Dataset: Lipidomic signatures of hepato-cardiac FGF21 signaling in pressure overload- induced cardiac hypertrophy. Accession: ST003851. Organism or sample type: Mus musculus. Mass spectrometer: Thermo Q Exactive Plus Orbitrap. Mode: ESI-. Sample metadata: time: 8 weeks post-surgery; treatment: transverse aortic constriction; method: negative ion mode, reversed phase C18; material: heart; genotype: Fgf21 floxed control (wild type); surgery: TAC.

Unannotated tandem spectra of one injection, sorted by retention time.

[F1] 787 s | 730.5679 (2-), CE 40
<pre>
282.2519 <1.000>;
730.5695 <0.952>;
281.2483 <0.855>;
283.2550 <0.425>;
310.2848 <0.081>;
465.3210 <0.073>;
684.6167 <0.069>;
466.3224 <0.066>;
196.0384 <0.060>;
309.2795 <0.049>
</pre>

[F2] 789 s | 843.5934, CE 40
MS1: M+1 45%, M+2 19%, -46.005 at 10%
<pre>
115.9194 <1.000>;
78.9575 <0.313>;
158.9744 <0.229>;
783.6382 <0.188>;
168.0424 <0.055>;
116.9275 <0.045>
</pre>

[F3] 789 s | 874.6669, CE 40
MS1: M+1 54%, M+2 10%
<pre>
61.9868 <1.000>;
78.9575 <0.086>;
797.6534 <0.057>;
168.0424 <0.020>
</pre>

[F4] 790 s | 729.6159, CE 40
<pre>
281.2485 <1.000>;
282.2523 <0.655>;
78.9575 <0.229>;
309.2823 <0.059>;
683.6044 <0.052>;
363.6934 <0.050>;
464.3189 <0.047>;
310.2805 <0.042>;
127.8950 <0.040>;
224.2585 <0.038>
</pre>

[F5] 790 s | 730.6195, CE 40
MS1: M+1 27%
<pre>
309.2817 <1.000>;
282.2520 <0.838>;
281.2491 <0.821>;
78.9574 <0.362>;
255.2344 <0.315>;
283.2559 <0.306>;
226.8683 <0.224>;
289.9522 <0.208>;
116.8537 <0.202>;
671.3824 <0.201>
</pre>

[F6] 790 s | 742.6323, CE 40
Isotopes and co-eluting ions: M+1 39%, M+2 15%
<pre>
61.9868 <1.000>;
227.0894 <0.022>
</pre>

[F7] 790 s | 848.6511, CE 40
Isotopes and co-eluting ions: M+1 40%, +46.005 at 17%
<pre>
61.9868 <1.000>;
78.9575 <0.291>;
798.6622 <0.153>;
168.0419 <0.077>;
771.6392 <0.069>
</pre>

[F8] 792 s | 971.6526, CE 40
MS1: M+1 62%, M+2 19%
<pre>
115.9194 <1.000>;
158.9744 <0.316>;
116.9275 <0.026>;
99.9245 <0.024>;
315.0071 <0.022>;
100.9326 <0.021>
</pre>

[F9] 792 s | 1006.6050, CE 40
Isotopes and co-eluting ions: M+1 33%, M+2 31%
<pre>
90.9320 <1.000>;
149.9363 <0.891>;
91.9301 <0.652>;
78.9574 <0.637>;
193.9263 <0.528>;
192.9280 <0.345>;
325.1827 <0.303>;
90.9222 <0.284>;
900.5695 <0.246>;
146.9234 <0.220>
</pre>

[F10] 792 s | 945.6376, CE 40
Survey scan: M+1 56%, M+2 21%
<pre>
115.9194 <1.000>;
158.9745 <0.330>;
116.9272 <0.026>;
99.9244 <0.025>;
100.9321 <0.022>
</pre>

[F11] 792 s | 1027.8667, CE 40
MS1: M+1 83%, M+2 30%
<pre>
981.8539 <1.000>;
325.1854 <0.498>;
335.2210 <0.413>;
1021.6568 <0.408>;
699.5991 <0.383>;
183.0124 <0.369>;
284.2168 <0.352>;
520.7863 <0.351>;
149.0261 <0.317>;
271.3384 <0.309>
</pre>

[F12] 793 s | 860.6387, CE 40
<pre>
115.9194 <1.000>;
78.9575 <0.443>;
800.6424 <0.325>;
309.2800 <0.293>;
116.9197 <0.231>;
158.9746 <0.228>;
283.2642 <0.115>;
255.2335 <0.106>;
168.0421 <0.087>;
337.3109 <0.066>
</pre>

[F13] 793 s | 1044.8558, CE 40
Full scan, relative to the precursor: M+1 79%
<pre>
96.5114 <1.000>;
402.2380 <0.405>;
476.3773 <0.384>;
89.1949 <0.368>;
114.9971 <0.348>
</pre>

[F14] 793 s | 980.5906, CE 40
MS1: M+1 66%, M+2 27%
<pre>
90.9321 <1.000>;
149.9358 <0.893>;
91.9300 <0.619>;
193.9265 <0.463>;
78.9575 <0.461>;
93.9456 <0.277>;
90.9221 <0.270>;
874.5615 <0.176>;
590.3296 <0.170>;
89.9241 <0.152>
</pre>

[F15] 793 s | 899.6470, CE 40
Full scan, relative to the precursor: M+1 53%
<pre>
112.9842 <1.000>;
78.9574 <0.109>;
771.6279 <0.084>;
516.3201 <0.064>;
237.1410 <0.061>;
558.1801 <0.061>;
178.9700 <0.057>;
361.4111 <0.057>;
164.8102 <0.056>;
208.1652 <0.056>
</pre>

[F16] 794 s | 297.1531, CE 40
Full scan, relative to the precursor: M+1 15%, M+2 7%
<pre>
297.1528 <1.000>;
183.0114 <0.517>;
197.0264 <0.050>;
216.0101 <0.026>;
62.9625 <0.023>;
184.0189 <0.023>;
256.9837 <0.022>;
276.9898 <0.016>;
228.9896 <0.013>;
79.9557 <0.013>
</pre>

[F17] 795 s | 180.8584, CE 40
<pre>
180.8584 <1.000>;
79.9559 <0.049>;
163.8869 <0.045>;
161.0014 <0.040>;
68.9942 <0.031>;
136.9824 <0.029>;
132.9893 <0.028>;
164.8946 <0.025>;
140.9947 <0.025>;
92.9924 <0.020>
</pre>

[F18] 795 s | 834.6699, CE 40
<pre>
78.9575 <1.000>;
283.2639 <0.842>;
774.6400 <0.694>;
255.2335 <0.248>;
168.0420 <0.207>;
311.2960 <0.156>;
80.9617 <0.116>;
773.6405 <0.068>;
169.0457 <0.042>;
772.6376 <0.041>
</pre>

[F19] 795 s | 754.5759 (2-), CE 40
<pre>
279.2328 <1.000>;
754.5775 <0.461>;
492.3455 <0.060>;
307.2622 <0.048>;
335.2965 <0.040>;
474.3360 <0.037>;
140.0101 <0.032>;
295.3004 <0.025>;
196.0373 <0.022>
</pre>

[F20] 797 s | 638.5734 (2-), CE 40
<pre>
592.5684 <1.000>;
1014.0353 <0.236>;
715.2862 <0.230>;
1089.5712 <0.225>;
572.1688 <0.207>;
1027.8737 <0.206>;
336.3280 <0.187>;
620.5736 <0.181>;
209.0771 <0.169>;
91.5615 <0.157>
</pre>

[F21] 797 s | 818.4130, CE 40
<pre>
786.4218 <1.000>;
78.9576 <0.583>;
159.8924 <0.578>;
281.2495 <0.446>;
758.6176 <0.352>;
752.9254 <0.300>;
299.1533 <0.298>;
174.0290 <0.274>;
69.9295 <0.221>;
158.9744 <0.220>
</pre>

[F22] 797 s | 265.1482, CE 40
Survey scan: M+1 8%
<pre>
96.9587 <1.000>;
265.1477 <0.755>;
244.9839 <0.109>;
216.9893 <0.106>;
224.9972 <0.066>;
204.9910 <0.048>;
176.9952 <0.043>;
178.9922 <0.041>;
128.9947 <0.036>;
197.0024 <0.031>
</pre>

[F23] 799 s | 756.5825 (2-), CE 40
<pre>
756.5849 <1.000>;
280.2360 <0.730>;
279.2324 <0.647>;
281.2394 <0.330>;
307.2645 <0.115>;
494.3551 <0.053>;
140.0106 <0.050>;
493.3475 <0.049>;
196.0377 <0.038>;
1203.1395 <0.038>
</pre>

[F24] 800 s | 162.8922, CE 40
<pre>
162.8926 <1.000>;
92.9943 <0.129>;
145.8896 <0.068>;
142.9917 <0.065>;
116.9198 <0.023>;
118.9913 <0.023>;
68.9943 <0.018>;
91.0175 <0.011>;
119.0125 <0.010>;
94.9925 <0.010>
</pre>

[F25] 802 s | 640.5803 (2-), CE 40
<pre>
594.5751 <1.000>;
337.3324 <0.208>;
338.3361 <0.111>;
336.3293 <0.077>;
294.2886 <0.069>;
594.4821 <0.067>;
237.2228 <0.047>;
919.0865 <0.044>;
884.7433 <0.043>;
226.4823 <0.041>
</pre>

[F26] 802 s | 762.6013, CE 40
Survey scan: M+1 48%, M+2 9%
<pre>
61.9868 <1.000>;
255.2351 <0.051>;
150.9280 <0.029>;
563.9761 <0.026>;
544.1340 <0.026>;
129.8475 <0.023>
</pre>

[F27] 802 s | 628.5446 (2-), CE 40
<pre>
1217.6771 <1.000>;
794.4639 <0.868>;
619.2095 <0.840>;
154.4437 <0.792>;
261.5792 <0.752>;
205.5666 <0.739>;
135.1716 <0.734>;
443.7393 <0.718>;
467.6550 <0.667>;
124.1087 <0.638>
</pre>

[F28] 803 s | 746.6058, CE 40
<pre>
283.2643 <1.000>;
61.9868 <0.879>;
78.9576 <0.088>;
140.0103 <0.040>;
462.2959 <0.027>;
583.3162 <0.022>;
325.3264 <0.021>;
111.8682 <0.021>;
493.7920 <0.020>;
309.9180 <0.020>
</pre>

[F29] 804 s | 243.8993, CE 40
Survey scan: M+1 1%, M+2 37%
<pre>
61.9868 <1.000>;
197.9059 <0.208>;
243.8998 <0.183>;
159.8929 <0.064>;
151.9124 <0.022>
</pre>

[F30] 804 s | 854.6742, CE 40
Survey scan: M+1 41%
<pre>
808.6690 <1.000>;
646.6152 <0.786>;
71.0123 <0.744>;
89.0229 <0.579>;
101.0230 <0.448>;
390.3770 <0.338>;
119.0335 <0.254>;
113.0229 <0.243>;
85.0278 <0.202>;
179.0550 <0.130>
</pre>

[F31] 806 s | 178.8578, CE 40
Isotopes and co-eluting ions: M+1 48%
<pre>
178.8578 <1.000>;
161.8846 <0.253>;
162.8925 <0.124>;
92.9942 <0.066>;
134.9864 <0.060>;
130.9914 <0.042>;
116.9196 <0.031>;
90.9966 <0.030>;
159.0053 <0.026>;
138.9986 <0.020>
</pre>

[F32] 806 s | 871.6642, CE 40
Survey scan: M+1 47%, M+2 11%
<pre>
61.9868 <1.000>;
78.9575 <0.131>;
811.6701 <0.085>;
115.9195 <0.052>;
168.0422 <0.029>;
324.3820 <0.022>
</pre>

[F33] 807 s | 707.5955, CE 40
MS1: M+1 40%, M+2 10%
<pre>
61.9868 <1.000>
</pre>

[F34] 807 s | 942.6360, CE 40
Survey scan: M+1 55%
<pre>
115.9194 <1.000>;
158.9745 <0.265>;
116.9271 <0.025>
</pre>

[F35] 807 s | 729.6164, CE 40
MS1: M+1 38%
<pre>
629.6517 <1.000>;
500.0379 <0.910>;
248.2023 <0.882>;
231.0033 <0.765>;
56.0218 <0.701>;
137.8549 <0.677>
</pre>

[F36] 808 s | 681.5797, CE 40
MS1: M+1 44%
<pre>
61.9868 <1.000>
</pre>

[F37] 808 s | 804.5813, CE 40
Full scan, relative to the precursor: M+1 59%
<pre>
115.9195 <1.000>;
158.9743 <0.260>;
281.2498 <0.257>;
78.9573 <0.194>;
329.2503 <0.184>;
255.2323 <0.126>;
579.5228 <0.101>;
344.7075 <0.098>;
150.1525 <0.083>
</pre>

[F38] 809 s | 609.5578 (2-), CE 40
<pre>
563.5541 <1.000>;
1019.8259 <0.575>;
689.3425 <0.549>;
116.5204 <0.475>;
646.8195 <0.464>;
110.5507 <0.448>;
468.7684 <0.435>
</pre>

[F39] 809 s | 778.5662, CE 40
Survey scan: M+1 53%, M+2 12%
<pre>
115.9194 <1.000>;
158.9748 <0.258>;
61.9868 <0.059>;
707.5879 <0.056>;
303.2339 <0.050>;
100.9323 <0.044>;
99.9247 <0.040>;
255.2334 <0.040>;
133.0186 <0.039>;
351.0690 <0.039>
</pre>

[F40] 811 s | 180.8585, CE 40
<pre>
180.8583 <1.000>;
163.8866 <0.096>;
79.9559 <0.055>;
164.8947 <0.054>;
136.9826 <0.048>;
68.9940 <0.032>;
161.0011 <0.032>;
92.9924 <0.030>;
132.9895 <0.026>;
160.9846 <0.023>
</pre>

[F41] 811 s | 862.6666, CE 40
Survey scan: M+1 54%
<pre>
61.9868 <1.000>;
78.9575 <0.076>;
785.6516 <0.054>
</pre>

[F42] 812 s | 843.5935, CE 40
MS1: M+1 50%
<pre>
115.9194 <1.000>;
158.9745 <0.234>;
100.9320 <0.024>;
99.9244 <0.024>;
116.9273 <0.024>;
78.9575 <0.022>
</pre>

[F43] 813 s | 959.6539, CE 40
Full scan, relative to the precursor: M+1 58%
<pre>
115.9194 <1.000>;
158.9745 <0.252>;
116.9272 <0.037>;
99.9244 <0.027>
</pre>

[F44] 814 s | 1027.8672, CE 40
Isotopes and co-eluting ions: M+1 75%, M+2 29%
<pre>
115.9194 <1.000>;
699.6093 <0.637>;
232.2664 <0.463>;
981.8615 <0.458>;
302.1675 <0.410>;
916.0994 <0.398>;
192.9377 <0.391>;
337.8408 <0.385>;
571.4044 <0.376>;
496.6072 <0.365>
</pre>

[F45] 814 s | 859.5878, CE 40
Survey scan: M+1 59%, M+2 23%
<pre>
115.9194 <1.000>;
158.9743 <0.237>;
78.9575 <0.219>;
799.6647 <0.121>;
168.0426 <0.052>;
116.9273 <0.044>
</pre>

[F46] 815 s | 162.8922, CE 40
<pre>
162.8926 <1.000>;
92.9943 <0.137>;
145.8895 <0.073>;
142.9914 <0.061>;
116.9195 <0.032>;
118.9915 <0.026>;
68.9944 <0.018>;
70.0108 <0.012>;
91.0178 <0.011>;
79.9559 <0.009>
</pre>

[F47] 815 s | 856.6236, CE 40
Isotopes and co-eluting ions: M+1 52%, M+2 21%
<pre>
327.2337 <1.000>;
78.9574 <0.368>;
856.6228 <0.289>;
283.2426 <0.281>;
546.3896 <0.240>;
528.3809 <0.105>;
660.1259 <0.093>;
65.0856 <0.093>;
544.6090 <0.092>;
336.7443 <0.090>
</pre>

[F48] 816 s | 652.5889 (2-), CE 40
<pre>
606.5847 <1.000>;
350.3428 <0.362>;
307.3002 <0.082>;
263.2378 <0.066>;
138.3467 <0.059>;
259.7706 <0.058>;
187.3220 <0.056>;
114.9274 <0.053>;
146.7592 <0.049>;
118.6480 <0.049>
</pre>

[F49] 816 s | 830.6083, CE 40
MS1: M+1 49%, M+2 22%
<pre>
327.2335 <1.000>;
78.9575 <0.470>;
283.2429 <0.309>;
830.6064 <0.259>;
520.3763 <0.184>;
140.0103 <0.090>;
323.3340 <0.085>;
279.2360 <0.068>;
581.6994 <0.065>;
165.2134 <0.057>
</pre>

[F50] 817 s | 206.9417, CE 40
<pre>
164.8946 <1.000>;
174.8601 <0.709>;
160.8851 <0.290>;
162.9821 <0.132>;
206.9422 <0.130>;
118.9918 <0.100>;
116.9945 <0.097>;
186.9987 <0.078>;
166.9924 <0.071>;
92.9943 <0.058>
</pre>

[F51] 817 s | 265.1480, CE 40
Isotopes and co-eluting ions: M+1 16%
<pre>
96.9586 <1.000>;
265.1479 <0.652>;
216.9896 <0.085>;
244.9851 <0.075>;
178.9911 <0.044>;
176.9960 <0.044>;
224.9977 <0.043>;
79.9556 <0.036>;
204.9905 <0.031>;
245.0069 <0.027>
</pre>

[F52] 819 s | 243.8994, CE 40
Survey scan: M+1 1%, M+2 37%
<pre>
61.9868 <1.000>;
197.9058 <0.194>;
243.8998 <0.172>;
159.8930 <0.037>;
151.9124 <0.026>
</pre>

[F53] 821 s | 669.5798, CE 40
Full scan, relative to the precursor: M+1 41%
<pre>
61.9868 <1.000>
</pre>

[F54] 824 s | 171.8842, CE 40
<pre>
125.8912 <1.000>;
130.0861 <0.798>;
61.9868 <0.721>;
58.0284 <0.352>;
128.1069 <0.247>;
154.0862 <0.224>;
112.0754 <0.211>;
171.8837 <0.063>;
59.0122 <0.031>;
113.0592 <0.023>
</pre>

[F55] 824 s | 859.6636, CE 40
<pre>
78.9575 <1.000>;
61.9869 <0.870>;
799.6721 <0.674>;
115.9194 <0.320>;
168.0421 <0.218>;
158.9742 <0.069>;
69.9889 <0.031>
</pre>

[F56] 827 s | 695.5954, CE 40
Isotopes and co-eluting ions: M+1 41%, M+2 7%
<pre>
61.9868 <1.000>
</pre>

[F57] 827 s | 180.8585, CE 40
<pre>
180.8584 <1.000>;
163.8869 <0.108>;
136.9826 <0.070>;
164.8946 <0.060>;
92.9925 <0.052>;
68.9941 <0.038>;
79.9559 <0.035>;
132.9896 <0.028>;
161.0015 <0.022>;
140.9950 <0.016>
</pre>

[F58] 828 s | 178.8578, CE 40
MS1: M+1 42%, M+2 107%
<pre>
178.8577 <1.000>;
161.8847 <0.326>;
162.8926 <0.207>;
92.9943 <0.067>;
130.9919 <0.048>;
134.9867 <0.047>;
90.9967 <0.047>;
116.9193 <0.029>;
159.0048 <0.021>;
158.9872 <0.015>
</pre>

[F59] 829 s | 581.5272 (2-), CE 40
<pre>
535.5215 <1.000>;
562.5275 <0.716>;
84.9727 <0.700>;
672.3220 <0.683>;
888.6197 <0.674>;
82.8114 <0.557>;
154.2714 <0.553>
</pre>

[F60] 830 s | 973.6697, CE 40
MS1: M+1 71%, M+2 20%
<pre>
115.9194 <1.000>;
158.9745 <0.316>;
99.9243 <0.032>;
100.9319 <0.025>;
116.9271 <0.021>
</pre>

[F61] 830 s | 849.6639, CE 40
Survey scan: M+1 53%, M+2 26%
<pre>
78.9575 <1.000>;
799.6716 <0.621>;
168.0423 <0.220>;
61.9868 <0.037>;
789.6780 <0.033>;
358.8233 <0.028>;
192.8190 <0.027>;
360.0515 <0.025>;
232.0100 <0.024>;
456.8732 <0.024>
</pre>

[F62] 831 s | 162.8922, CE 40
<pre>
162.8927 <1.000>;
92.9943 <0.144>;
145.8895 <0.064>;
142.9918 <0.059>;
118.9916 <0.021>;
116.9199 <0.020>;
68.9942 <0.018>;
91.0175 <0.013>;
94.9926 <0.010>;
114.9990 <0.008>
</pre>

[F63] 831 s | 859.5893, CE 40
<pre>
78.9575 <1.000>;
799.6722 <0.684>;
168.0422 <0.212>;
115.9193 <0.028>
</pre>

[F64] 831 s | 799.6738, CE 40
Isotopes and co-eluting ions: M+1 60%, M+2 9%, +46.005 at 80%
<pre>
78.9575 <1.000>;
799.6721 <0.422>;
168.0423 <0.192>
</pre>

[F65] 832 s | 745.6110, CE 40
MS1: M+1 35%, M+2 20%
<pre>
61.9868 <1.000>;
699.6048 <0.240>;
70.0129 <0.173>;
54.9848 <0.132>;
181.0106 <0.130>
</pre>

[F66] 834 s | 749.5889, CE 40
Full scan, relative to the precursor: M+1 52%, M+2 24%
<pre>
749.5894 <1.000>;
643.8821 <0.065>;
312.1807 <0.058>;
159.0811 <0.057>;
88.1060 <0.057>;
208.0426 <0.056>;
213.7800 <0.055>;
460.5323 <0.055>;
61.9868 <0.051>
</pre>

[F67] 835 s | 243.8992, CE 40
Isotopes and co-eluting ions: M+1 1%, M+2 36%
<pre>
61.9868 <1.000>;
197.9058 <0.216>;
243.8997 <0.200>;
159.8929 <0.049>;
151.9124 <0.022>
</pre>

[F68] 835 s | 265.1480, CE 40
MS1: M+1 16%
<pre>
96.9587 <1.000>;
265.1479 <0.735>;
244.9850 <0.076>;
216.9891 <0.073>;
176.9966 <0.049>;
224.9969 <0.046>;
178.9916 <0.045>;
204.9900 <0.043>;
245.0060 <0.034>;
68.9942 <0.033>
</pre>

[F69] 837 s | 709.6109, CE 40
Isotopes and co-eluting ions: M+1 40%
<pre>
61.9868 <1.000>
</pre>

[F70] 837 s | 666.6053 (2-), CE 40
<pre>
620.5995 <1.000>;
364.3602 <0.393>;
321.3173 <0.100>;
237.2225 <0.087>;
338.3443 <0.069>;
572.5744 <0.064>;
380.3547 <0.058>;
337.3517 <0.042>;
339.3274 <0.041>;
250.8043 <0.033>
</pre>

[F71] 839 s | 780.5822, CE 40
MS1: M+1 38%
<pre>
115.9194 <1.000>;
158.9747 <0.161>;
99.9246 <0.059>;
61.9869 <0.033>;
251.7282 <0.027>;
57.9003 <0.025>
</pre>

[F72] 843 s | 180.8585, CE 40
<pre>
180.8584 <1.000>;
163.8867 <0.098>;
136.9825 <0.070>;
92.9922 <0.059>;
79.9558 <0.055>;
164.8949 <0.050>;
132.9898 <0.020>;
68.9942 <0.019>;
140.9948 <0.019>;
161.0013 <0.018>
</pre>

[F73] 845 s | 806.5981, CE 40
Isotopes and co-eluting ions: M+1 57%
<pre>
115.9195 <1.000>;
158.9744 <0.163>;
768.4914 <0.064>;
386.0963 <0.059>;
237.1850 <0.051>
</pre>

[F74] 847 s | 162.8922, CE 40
<pre>
162.8926 <1.000>;
92.9942 <0.103>;
145.8895 <0.065>;
142.9916 <0.048>;
116.9194 <0.034>;
118.9911 <0.024>;
68.9943 <0.013>;
114.9990 <0.009>;
119.0492 <0.009>;
79.9562 <0.008>
</pre>

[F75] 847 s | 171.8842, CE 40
<pre>
125.8912 <1.000>;
130.0862 <0.866>;
61.9868 <0.780>;
58.0283 <0.431>;
128.1068 <0.285>;
154.0862 <0.245>;
112.0754 <0.229>;
171.8831 <0.076>;
139.8906 <0.032>;
155.8856 <0.021>
</pre>

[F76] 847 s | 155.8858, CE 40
<pre>
155.8860 <1.000>;
139.8910 <0.077>;
84.0440 <0.062>;
58.0283 <0.043>;
85.0278 <0.018>;
123.0308 <0.011>;
96.0443 <0.011>;
110.0602 <0.011>;
112.0756 <0.010>;
65.8886 <0.009>
</pre>

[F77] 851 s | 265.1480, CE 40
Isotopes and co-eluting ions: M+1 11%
<pre>
96.9587 <1.000>;
265.1479 <0.742>;
216.9887 <0.054>;
244.9846 <0.053>;
178.9917 <0.039>;
245.0051 <0.031>;
68.9941 <0.030>;
224.9964 <0.029>;
205.0092 <0.027>;
204.9915 <0.024>
</pre>

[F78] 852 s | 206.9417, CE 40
<pre>
164.8946 <1.000>;
174.8601 <0.694>;
160.8853 <0.332>;
206.9421 <0.152>;
162.9819 <0.122>;
118.9918 <0.108>;
116.9946 <0.077>;
143.0490 <0.069>;
166.9919 <0.066>;
186.9986 <0.062>
</pre>

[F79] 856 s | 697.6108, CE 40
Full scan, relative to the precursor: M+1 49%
<pre>
61.9868 <1.000>
</pre>

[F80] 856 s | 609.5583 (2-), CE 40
<pre>
563.5523 <1.000>;
248.8894 <0.850>;
933.1364 <0.838>;
93.4780 <0.831>;
98.1882 <0.780>;
710.8416 <0.778>;
140.1615 <0.657>
</pre>

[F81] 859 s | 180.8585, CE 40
<pre>
180.8583 <1.000>;
163.8864 <0.034>;
79.9557 <0.024>;
136.9823 <0.020>;
68.9942 <0.020>;
164.8947 <0.018>;
92.9924 <0.018>;
140.9949 <0.011>;
161.0014 <0.009>;
132.9893 <0.008>
</pre>

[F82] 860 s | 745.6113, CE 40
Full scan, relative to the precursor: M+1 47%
<pre>
61.9868 <1.000>;
699.5984 <0.849>;
70.0235 <0.720>;
535.4982 <0.457>;
210.0860 <0.403>;
115.9698 <0.389>;
72.9257 <0.369>;
300.7059 <0.345>
</pre>

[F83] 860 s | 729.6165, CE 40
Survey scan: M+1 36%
<pre>
69.9168 <1.000>;
588.4041 <0.703>;
333.2783 <0.699>;
293.7824 <0.618>;
344.6989 <0.614>;
606.4650 <0.592>
</pre>

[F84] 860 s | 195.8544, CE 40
<pre>
61.9868 <1.000>;
160.8412 <0.284>;
163.8886 <0.064>;
195.8544 <0.041>;
110.9745 <0.026>
</pre>

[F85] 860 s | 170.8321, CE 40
<pre>
170.8324 <1.000>;
61.9868 <0.320>;
104.9944 <0.260>;
92.9945 <0.151>;
142.9914 <0.122>;
120.9891 <0.056>;
69.8951 <0.045>;
151.0000 <0.042>;
82.9923 <0.037>;
130.9939 <0.029>
</pre>

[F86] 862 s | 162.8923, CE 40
<pre>
162.8925 <1.000>;
92.9943 <0.093>;
145.8895 <0.064>;
142.9915 <0.056>;
116.9195 <0.053>;
118.9914 <0.020>;
68.9941 <0.010>;
119.0493 <0.009>;
91.0178 <0.007>;
94.9925 <0.007>
</pre>

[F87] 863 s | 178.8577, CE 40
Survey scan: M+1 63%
<pre>
178.8577 <1.000>;
161.8848 <0.361>;
162.8924 <0.164>;
92.9944 <0.068>;
134.9871 <0.054>;
90.9968 <0.036>;
159.0052 <0.030>;
130.9913 <0.028>;
116.9198 <0.024>;
111.0036 <0.015>
</pre>

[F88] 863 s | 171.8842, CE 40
<pre>
125.8912 <1.000>;
61.9868 <0.679>;
130.0861 <0.555>;
58.0283 <0.324>;
128.1068 <0.180>;
154.0864 <0.174>;
112.0754 <0.147>;
171.8838 <0.064>;
139.8916 <0.021>
</pre>

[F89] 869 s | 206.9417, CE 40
<pre>
164.8946 <1.000>;
174.8601 <0.844>;
160.8853 <0.311>;
206.9420 <0.128>;
162.9819 <0.114>;
118.9919 <0.109>;
166.9916 <0.067>;
143.0494 <0.065>;
116.9944 <0.063>;
186.9981 <0.062>
</pre>

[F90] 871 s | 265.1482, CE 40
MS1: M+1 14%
<pre>
96.9587 <1.000>;
265.1483 <0.732>;
216.9893 <0.080>;
244.9849 <0.068>;
178.9911 <0.040>;
224.9975 <0.038>;
204.9908 <0.033>;
185.0020 <0.031>;
176.9950 <0.029>;
128.9942 <0.028>
</pre>

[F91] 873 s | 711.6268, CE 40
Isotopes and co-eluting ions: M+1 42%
<pre>
61.9869 <1.000>
</pre>

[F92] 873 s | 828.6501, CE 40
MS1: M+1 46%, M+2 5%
<pre>
281.2487 <1.000>;
367.3597 <0.253>;
828.6459 <0.202>;
164.8949 <0.146>;
78.9576 <0.124>;
363.9871 <0.063>;
373.3074 <0.059>;
356.8020 <0.058>;
434.2595 <0.057>;
229.8829 <0.055>
</pre>

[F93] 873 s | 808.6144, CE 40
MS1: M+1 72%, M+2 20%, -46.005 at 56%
<pre>
115.9194 <1.000>;
158.9749 <0.234>;
726.8572 <0.035>;
408.3094 <0.033>;
134.9002 <0.031>;
99.9240 <0.030>;
96.0003 <0.029>
</pre>

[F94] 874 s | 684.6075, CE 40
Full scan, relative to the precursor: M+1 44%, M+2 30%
<pre>
377.4059 <1.000>;
126.9732 <0.972>;
142.1087 <0.969>;
247.1808 <0.964>;
152.8133 <0.920>;
285.2137 <0.881>
</pre>

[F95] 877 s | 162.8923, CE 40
<pre>
162.8927 <1.000>;
92.9944 <0.116>;
145.8895 <0.061>;
142.9916 <0.056>;
116.9196 <0.048>;
118.9915 <0.021>;
68.9943 <0.015>;
143.0105 <0.008>;
91.0173 <0.007>;
119.0492 <0.007>
</pre>

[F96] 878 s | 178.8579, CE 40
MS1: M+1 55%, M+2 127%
<pre>
178.8577 <1.000>;
161.8848 <0.161>;
162.8924 <0.080>;
92.9945 <0.028>;
130.9918 <0.023>;
90.9968 <0.020>;
134.9869 <0.019>;
159.0054 <0.013>;
151.0760 <0.011>;
116.9193 <0.010>
</pre>

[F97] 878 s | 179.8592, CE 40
<pre>
179.8585 <1.000>;
69.9163 <0.016>;
135.0551 <0.012>;
120.9470 <0.008>;
147.8919 <0.008>;
136.0388 <0.008>;
87.9917 <0.007>;
136.0762 <0.007>
</pre>

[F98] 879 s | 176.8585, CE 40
<pre>
176.8580 <1.000>;
159.8840 <0.147>;
92.9943 <0.108>;
160.8919 <0.075>;
113.0006 <0.026>;
115.9193 <0.021>;
128.9950 <0.015>;
55.9673 <0.007>
</pre>

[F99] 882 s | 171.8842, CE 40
<pre>
125.8912 <1.000>;
130.0862 <0.708>;
61.9869 <0.679>;
58.0284 <0.360>;
128.1069 <0.221>;
154.0863 <0.179>;
112.0754 <0.160>;
171.8838 <0.060>;
134.8647 <0.045>;
136.8622 <0.044>
</pre>

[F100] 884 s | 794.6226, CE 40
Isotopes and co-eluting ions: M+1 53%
<pre>
794.6256 <1.000>;
779.6008 <0.788>;
219.0661 <0.745>;
248.1060 <0.267>;
233.0827 <0.241>;
204.0428 <0.237>;
191.0707 <0.177>;
218.0587 <0.148>;
287.1292 <0.141>;
201.0551 <0.119>
</pre>
